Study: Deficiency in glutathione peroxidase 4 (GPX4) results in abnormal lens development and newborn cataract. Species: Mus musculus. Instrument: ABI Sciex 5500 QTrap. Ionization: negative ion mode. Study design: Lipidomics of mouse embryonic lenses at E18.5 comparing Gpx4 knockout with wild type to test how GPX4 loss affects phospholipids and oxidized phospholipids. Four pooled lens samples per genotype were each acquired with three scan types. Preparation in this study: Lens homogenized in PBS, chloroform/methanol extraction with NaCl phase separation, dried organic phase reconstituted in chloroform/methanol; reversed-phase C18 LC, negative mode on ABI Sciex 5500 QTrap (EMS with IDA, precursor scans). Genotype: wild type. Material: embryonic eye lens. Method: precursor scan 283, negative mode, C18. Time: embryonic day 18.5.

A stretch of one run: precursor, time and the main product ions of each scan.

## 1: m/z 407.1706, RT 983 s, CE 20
over 30%: 306.9979 / 318.9774 / 327.0126 / 346.9554 / 366.9734 / 386.9645 / 387.2389
5 to 30%: 270.9438 / 283.0214 / 301.0460 / 303.2750 / 304.9923 / 342.9553 / 361.0418

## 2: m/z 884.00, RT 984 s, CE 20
over 30%: 359.0000 / 459.9000 / 495.9500 / 510.1500 / 615.8580 / 637.7981 / 643.9000 / 699.7500 / 723.6334 / 737.9077 / 777.5200 / 783.8844 / 823.5500 / 863.7605

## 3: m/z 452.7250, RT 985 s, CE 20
over 30%: 307.0008 / 372.9854 / 392.9562 / 407.2079 / 412.9344 / 432.9765
5 to 30%: 308.9542 / 316.9312 / 321.0439 / 328.9950 / 348.9758 / 352.9670 / 369.0221 / 387.2127

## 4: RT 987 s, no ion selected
over 30%: 446.8750 / 855.7500
5 to 30%: 520.8000

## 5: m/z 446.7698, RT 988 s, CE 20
over 30%: 300.9695 / 303.0339 / 317.0425 / 323.0392 / 326.9592 / 340.9977 / 347.0076 / 358.9870 / 362.9681 / 366.9420 / 386.9463 / 401.0486 / 406.9165 / 426.9265

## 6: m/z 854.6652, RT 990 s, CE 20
over 30%: 350.9346 / 378.9136 / 440.8500 / 468.9500 / 473.0200 / 522.9342 / 568.7850 / 588.8000 / 609.2091 / 630.9000 / 650.8544 / 700.8250 / 710.8500 / 794.8750

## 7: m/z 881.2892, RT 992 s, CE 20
over 30%: 379.0286 / 473.0913 / 507.2167 / 515.0125 / 538.9935 / 566.8722 / 576.8607 / 596.9100 / 696.8875 / 700.8500 / 820.9000 / 860.8315
5 to 30%: 510.9808 / 624.9000

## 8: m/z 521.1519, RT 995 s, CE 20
over 30%: 316.9824 / 332.9547 / 337.0029 / 356.9167 / 373.0019 / 377.0059 / 400.9528 / 416.9462 / 418.9480 / 440.9013 / 456.9233 / 460.9637 / 480.9125 / 500.9883

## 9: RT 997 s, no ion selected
over 30%: 734.7500
5 to 30%: 466.7143

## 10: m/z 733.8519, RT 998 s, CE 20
over 30%: 400.8500 / 429.9453 / 469.9578 / 509.9323 / 529.9081 / 549.9500 / 573.9836 / 593.8964 / 613.9237 / 633.9143 / 654.0052 / 673.8738 / 693.9237 / 713.8712

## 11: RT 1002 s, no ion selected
over 30%: 418.6000
5 to 30%: 426.0000

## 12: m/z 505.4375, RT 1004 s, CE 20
over 30%: 316.9625 / 340.9684 / 341.9375 / 360.9892 / 380.9889 / 382.0100 / 401.9413 / 404.9486 / 424.8663 / 444.9000 / 459.2472 / 464.9400 / 484.8773 / 485.9183

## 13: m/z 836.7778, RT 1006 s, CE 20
over 30%: 348.9446 / 446.9500 / 652.9056 / 656.9154 / 756.8456 / 776.8594 / 816.8959
5 to 30%: 333.0042 / 478.9080 / 524.9167 / 612.8654 / 626.9083 / 672.9167 / 696.8732

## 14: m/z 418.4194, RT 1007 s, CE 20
over 30%: 314.9634 / 338.9979 / 358.9464 / 378.9442 / 398.9279
5 to 30%: 255.0462 / 294.9396 / 298.9667 / 318.9710 / 334.9449 / 350.9530 / 357.9901 / 378.0115 / 397.9567

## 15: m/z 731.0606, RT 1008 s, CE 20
over 30%: 333.0000 / 420.9818 / 421.9962 / 460.9021 / 466.8682 / 486.9400 / 526.9235 / 530.9167 / 542.8460 / 546.9231 / 570.9400 / 610.8847 / 670.9404 / 710.9592

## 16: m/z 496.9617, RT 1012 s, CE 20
over 30%: 304.9600 / 313.0094 / 317.0312 / 333.0151 / 349.0143 / 352.9612 / 372.9906 / 376.9949 / 392.9338 / 396.9585 / 416.9593 / 436.9290 / 456.9243 / 476.9441

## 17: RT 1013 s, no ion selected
over 30%: 405.2500 / 470.0000

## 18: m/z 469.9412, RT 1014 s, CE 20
over 30%: 306.0064 / 330.0065 / 342.0061 / 344.0241 / 350.0286 / 365.9438 / 370.0305 / 381.9841 / 389.9286 / 409.9641 / 429.9598 / 449.9356
5 to 30%: 302.0500 / 345.9469

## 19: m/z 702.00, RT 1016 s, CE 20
over 30%: 327.9673 / 404.9950 / 409.9909 / 465.9250 / 477.9943 / 493.9000 / 497.9237 / 501.9156 / 557.9379 / 561.8537 / 581.9305 / 601.9304 / 661.9897 / 681.8630

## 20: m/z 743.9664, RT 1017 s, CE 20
over 30%: 281.2297 / 318.9342 / 326.9500 / 397.9731 / 398.9931 / 408.9478 / 428.9600 / 473.9695 / 539.9070 / 559.9648 / 579.8696 / 623.9283 / 663.9500 / 683.8826

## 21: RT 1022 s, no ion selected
over 30%: 764.0000 / 788.8750 / 835.6800

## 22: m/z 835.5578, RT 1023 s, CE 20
over 30%: 283.3105 / 284.2633 / 419.1718 / 420.1659 / 437.1739 / 438.2343 / 748.3345
5 to 30%: 153.0581 / 328.3532 / 481.1036 / 508.8250 / 543.9000
up to 5%: 154.0000 / 463.1375

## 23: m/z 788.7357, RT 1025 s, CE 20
over 30%: 419.1823 / 437.1768 / 701.3846
5 to 30%: 153.0105 / 281.2054 / 283.2617 / 417.2117 / 435.1914

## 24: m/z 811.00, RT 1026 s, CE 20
over 30%: 153.0468 / 283.2145 / 303.1877 / 346.9500 / 412.9000 / 419.1800 / 426.9846 / 437.2100 / 438.1591 / 531.0428 / 724.2700 / 770.8200
5 to 30%: 304.2923 / 420.2059

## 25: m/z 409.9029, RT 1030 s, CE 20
over 30%: 148.0324 / 150.0262 / 236.9933 / 301.9914 / 318.0500 / 349.8973 / 389.8528
5 to 30%: 262.0952 / 295.8154 / 299.8300 / 329.9926 / 345.9864 / 363.9786 / 369.9231

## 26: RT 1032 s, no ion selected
over 30%: 457.7500

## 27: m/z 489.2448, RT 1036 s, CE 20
over 30%: 300.9910 / 304.9719 / 317.1053 / 324.9200 / 329.0143 / 344.9929 / 364.9068 / 384.9750 / 408.8609 / 429.0000 / 444.9677 / 449.0300
5 to 30%: 321.0000 / 366.9062

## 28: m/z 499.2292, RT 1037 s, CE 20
over 30%: 309.0371 / 311.0085 / 314.9562 / 323.0125 / 329.0158 / 334.9810 / 354.9942 / 374.9838 / 394.9200 / 418.9325 / 438.9339 / 458.9086 / 478.9297 / 480.8950

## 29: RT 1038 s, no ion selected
over 30%: 588.8000

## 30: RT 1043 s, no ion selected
over 30%: 406.5000

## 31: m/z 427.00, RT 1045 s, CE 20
over 30%: 301.0516 / 303.0139 / 306.9969 / 322.9700 / 342.9500 / 346.9451 / 366.9781 / 386.9642 / 406.9135
5 to 30%: 299.0000 / 321.0081 / 326.9535 / 352.8477 / 362.9300

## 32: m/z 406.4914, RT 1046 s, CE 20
over 30%: 274.8717 / 292.8736 / 310.8958 / 346.9394 / 366.9413 / 386.9411 / 388.9285
5 to 30%: 283.0295 / 302.9756 / 304.9938 / 326.9750 / 338.9132 / 342.8977 / 370.8410

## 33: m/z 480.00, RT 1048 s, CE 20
over 30%: 172.9789 / 242.9719 / 298.0300 / 303.9936 / 306.9591 / 316.0250 / 317.9250 / 352.0781 / 355.9652 / 376.0156 / 380.0054 / 395.9154 / 419.9053 / 439.8625

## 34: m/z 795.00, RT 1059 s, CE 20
over 30%: 315.0555 / 360.9312 / 382.9971 / 436.9600 / 440.9597 / 510.8929 / 546.8464 / 550.8973 / 572.8706 / 614.9800 / 645.1000 / 714.9321 / 730.8563 / 774.8906

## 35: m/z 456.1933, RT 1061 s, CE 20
over 30%: 282.9653 / 304.0318 / 308.0029 / 311.9691 / 331.9765 / 336.0000 / 355.9100 / 375.9778 / 395.9133 / 409.7719 / 415.8954 / 435.9000
5 to 30%: 136.9735 / 165.0273

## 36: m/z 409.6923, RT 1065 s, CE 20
over 30%: 131.0292
5 to 30%: 133.0409 / 153.0457 / 195.0186 / 214.1591 / 258.0375 / 306.0075 / 313.9857 / 326.0200 / 329.9892 / 349.9560 / 366.1167 / 369.9852 / 389.9118

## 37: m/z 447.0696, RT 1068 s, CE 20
over 30%: 303.0010 / 320.9914 / 322.9395 / 343.0125 / 346.9456 / 386.9042 / 406.9176 / 426.9044
5 to 30%: 197.1500 / 319.0444 / 327.0598 / 348.9118 / 366.9389 / 398.8968

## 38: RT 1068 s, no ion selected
over 30%: 406.2000 / 498.2000

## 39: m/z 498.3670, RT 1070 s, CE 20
over 30%: 193.0429 / 334.9375 / 376.9286 / 418.9267 / 434.7500 / 458.9333 / 479.0714
5 to 30%: 306.9389 / 309.9053 / 310.9700 / 333.9045 / 355.0800 / 358.9923 / 397.8700

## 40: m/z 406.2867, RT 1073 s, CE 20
over 30%: 233.0413 / 274.8840 / 292.9265 / 310.8892 / 365.9638 / 388.8737
5 to 30%: 172.1071 / 173.1500 / 189.0846 / 262.0294 / 302.0550 / 326.0174 / 385.9500 / 388.0231

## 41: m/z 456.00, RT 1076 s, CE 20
over 30%: 172.1611 / 311.9900 / 331.9189 / 335.9950 / 352.2000 / 371.9722 / 375.9417 / 395.9727 / 415.9408 / 437.8911
5 to 30%: 199.0500 / 311.0100 / 333.9674 / 355.9445

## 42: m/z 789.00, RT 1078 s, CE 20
over 30%: 309.0000 / 369.0600 / 390.9500 / 410.8750 / 420.9000 / 475.0000 / 478.9100 / 544.9032 / 584.9460 / 588.8547 / 624.8690 / 708.9882 / 750.9333 / 768.8565

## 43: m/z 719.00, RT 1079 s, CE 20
over 30%: 351.0710 / 363.1531 / 414.9731 / 430.8972 / 457.0048 / 474.9842 / 494.9633 / 514.8468 / 524.9714 / 554.9250 / 578.8954 / 594.9250 / 634.9600 / 658.9200

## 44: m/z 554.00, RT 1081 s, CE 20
over 30%: 298.1250 / 312.0375 / 329.9500 / 359.9105 / 404.0454 / 409.9643 / 432.2000 / 445.9500 / 448.7250 / 449.9467 / 454.0274 / 490.0500 / 513.9580 / 535.7654
